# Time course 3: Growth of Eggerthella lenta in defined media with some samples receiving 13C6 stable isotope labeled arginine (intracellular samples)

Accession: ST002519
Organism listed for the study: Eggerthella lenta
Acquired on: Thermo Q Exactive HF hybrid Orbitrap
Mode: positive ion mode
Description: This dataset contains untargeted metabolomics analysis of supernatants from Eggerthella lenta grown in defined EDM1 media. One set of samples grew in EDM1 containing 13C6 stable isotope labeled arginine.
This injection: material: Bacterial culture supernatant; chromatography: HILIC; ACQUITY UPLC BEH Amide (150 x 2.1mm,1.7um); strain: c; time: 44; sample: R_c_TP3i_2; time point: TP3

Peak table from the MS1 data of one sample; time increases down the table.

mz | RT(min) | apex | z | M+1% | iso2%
141.9587 | 1.04 | 6.9e7 | 1 | 4 | 5
113.1074 | 1.04 | 2.2e7 | 1 | 5 | -
116.1071 | 1.04 | 2.0e7 | 1 | 5 | -
145.1701 | 1.04 | 1.2e7 | 1 | 8 | -
72.0809 | 1.04 | 8.5e6 | - | - | -
259.1479 | 1.04 | 5.9e6 | 1 | 12 | -
100.1122 | 1.04 | 5.5e6 | - | - | -
182.1655 | 1.04 | 4.6e6 | - | - | -
186.1967 | 1.04 | 4.2e6 | - | - | -
144.1385 | 1.04 | 2.5e6 | - | - | -
203.1757 | 1.04 | 2.3e6 | - | - | -
88.0758 | 1.04 | 1.7e6 | - | - | -
213.1965 | 1.04 | 1.1e6 | - | - | -
199.9756 | 1.04 | 1.1e6 | - | - | -
299.9130 | 1.04 | 8.9e5 | - | - | -
171.1857 | 1.04 | 7.8e5 | - | - | -
70.0652 | 1.04 | 7.1e5 | - | - | -
496.4218 | 1.04 | 7.1e5 | - | - | -
158.9491 | 1.04 | 6.9e5 | - | - | -
229.1917 | 1.04 | 6.2e5 | - | - | -
88.1121 | 1.04 | 5.7e5 | - | - | -
144.9823 | 1.04 | 6.1e7 | 1 | 4 | 45
117.1387 | 1.04 | 1.6e6 | - | - | -
540.4474 | 1.04 | 8.7e5 | - | - | -
460.2700 | 1.06 | 8.4e7 | 1 | 28 | 5
287.8892 | 1.06 | 2.2e7 | 1 | 7 | 8
415.2120 | 1.06 | 1.5e7 | 1 | 26 | -
103.9557 | 1.06 | 1.1e7 | 1 | 2 | 42
159.9694 | 1.06 | 9.7e6 | 1 | 3 | 5
184.9858 | 1.06 | 8.3e6 | 1 | 5 | 37
139.9635 | 1.06 | 6.0e6 | 1 | 3 | 9
570.4584 | 1.06 | 5.6e6 | 1 | 33 | -
488.3013 | 1.06 | 4.3e6 | 1 | 29 | -
246.8625 | 1.06 | 3.9e6 | - | - | -
121.9663 | 1.06 | 3.5e6 | - | - | -
305.8997 | 1.06 | 3.1e6 | - | - | -
526.4320 | 1.06 | 3.0e6 | 1 | 31 | -
285.8939 | 1.06 | 2.9e6 | - | - | -
140.9619 | 1.06 | 2.7e6 | 1 | 9 | 103
512.4164 | 1.06 | 2.3e6 | - | - | -
